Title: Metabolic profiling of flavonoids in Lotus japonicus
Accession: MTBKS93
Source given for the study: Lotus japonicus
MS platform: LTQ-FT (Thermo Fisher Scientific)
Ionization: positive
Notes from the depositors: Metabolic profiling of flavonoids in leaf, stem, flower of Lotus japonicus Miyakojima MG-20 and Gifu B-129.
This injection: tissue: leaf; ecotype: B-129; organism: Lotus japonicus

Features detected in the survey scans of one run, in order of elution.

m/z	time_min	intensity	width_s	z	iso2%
1148.7627	33.60	7.9e3	32	-	-
1139.6083	33.60	5.3e3	24	-	-
367.5720	33.60	3.7e3	22	-	-
688.1665	33.67	3.0e4	37	-	-
1031.4956	33.67	2.7e4	32	-	-
851.8065	33.67	1.8e4	48	-	-
852.4081	33.67	1.8e4	28	-	-
818.4133	33.67	1.2e4	36	-	-
412.6999	33.67	9.5e3	27	-	-
825.7755	33.67	8.3e3	22	-	-
375.2338	33.67	7.3e3	129	-	-
1125.6057	33.67	4.8e3	36	-	-
1032.2483	33.73	1.8e4	32	-	-
825.3738	33.73	1.5e4	23	-	-
229.1410	33.73	9.6e3	42	-	-
1104.6657	33.73	5.3e3	25	-	-
999.2365	33.79	2.0e4	20	-	-
224.1858	33.79	1.4e4	32	-	-
825.5750	33.79	9.6e3	23	-	-
1124.7409	33.79	9.3e3	11	-	-
412.9008	33.79	7.2e3	17	-	-
399.4948	33.79	5.7e3	22	-	-
252.2170	33.79	5.7e3	25	-	-
687.9992	33.85	2.8e4	32	-	-
374.9022	33.85	1.1e4	25	-	-
380.0429	33.85	4.5e3	44	-	-
826.1999	33.89	2.5e4	33	-	-
1123.6074	33.89	2.5e4	65	-	-
1031.9968	33.89	2.2e4	43	-	-
1109.6626	33.89	2.0e4	20	-	-
665.8240	33.89	1.8e4	31	3	-
595.1956	33.89	1.6e4	14	-	-
595.1250	33.89	1.5e4	7	-	-
911.6936	33.89	1.4e4	11	-	-
688.5006	33.89	1.1e4	28	-	-
405.4620	33.89	9.5e3	34	-	-
562.3613	33.89	8.5e3	65	-	-
294.2613	33.89	6.5e3	40	-	-
1189.3246	33.92	2.3e4	9	-	-
605.6449	33.92	2.0e4	16	2	-
998.2337	33.92	1.8e4	47	2	-
1227.2802	33.92	1.8e4	16	-	-
1031.2453	33.92	1.7e4	22	-	-
965.2235	33.92	1.5e4	26	-	-
267.2360	33.92	1.2e4	120	-	-
403.7758	33.92	1.1e4	9	-	-
403.7670	33.92	1.0e4	14	-	-
1123.7789	33.92	9.6e3	57	-	-
374.5678	33.92	8.8e3	22	-	-
385.1699	33.92	7.5e3	38	-	-
358.0869	33.96	2.6e4	24	-	-
377.0417	33.96	2.3e4	170	-	-
633.1221	33.96	1.8e4	22	-	-
622.1259	33.96	1.7e4	16	-	-
308.5744	33.96	1.6e4	21	2	-
1108.4991	33.96	1.4e4	14	-	-
870.2760	33.96	1.2e4	27	-	-
793.3878	33.96	1.2e4	24	-	-
250.2093	33.96	1.1e4	27	-	-
455.6102	33.96	1.1e4	16	-	-
403.7712	33.96	9.2e3	16	-	-
281.1712	33.96	8.4e3	106	-	-
367.2361	33.96	6.7e3	174	-	-
375.2263	33.96	5.6e3	121	-	-
385.1650	33.96	4.6e3	23	-	-
835.2272	34.00	2.1e4	14	-	-
1107.4951	34.00	1.4e4	16	2	-
1287.2983	34.00	1.3e4	16	-	-
770.3175	34.00	1.1e4	34	-	-
609.2588	34.00	7.0e3	189	-	-
595.0930	34.00	6.3e3	11	-	-
559.3524	34.00	5.8e3	65	-	-
374.5652	34.04	2.3e4	225	-	-
308.5755	34.04	1.9e4	12	2	-
688.3331	34.04	1.8e4	28	-	-
792.9866	34.04	1.5e4	29	-	-
679.1183	34.04	1.5e4	28	-	-
540.9478	34.04	1.3e4	9	-	-
932.9639	34.04	1.3e4	16	-	-
1205.4465	34.04	1.2e4	24	-	-
280.9167	34.04	9.4e3	96	-	-
614.1272	34.04	7.2e3	9	-	-
965.4740	34.08	2.6e4	33	2	-
793.1877	34.08	2.4e4	22	-	-
795.9899	34.08	1.7e4	16	-	-
740.5715	34.08	1.7e4	32	-	-
932.7133	34.08	1.5e4	22	-	-
644.1529	34.08	1.5e4	7	-	-
867.4056	34.08	1.4e4	16	-	-
822.4203	34.08	9.5e3	14	-	-
745.9717	34.12	2.3e4	18	-	-
966.2259	34.12	1.7e4	41	-	-
746.5732	34.15	3.0e4	27	-	-
746.3723	34.15	3.0e4	35	-	-
932.4632	34.15	1.6e4	19	-	-
818.9141	34.15	9.7e3	33	-	-
280.9217	34.15	8.3e3	19	-	-
719.7638	34.19	2.7e4	21	-	-
822.3986	34.19	2.3e4	25	-	-
460.1453	34.19	1.6e4	18	-	-
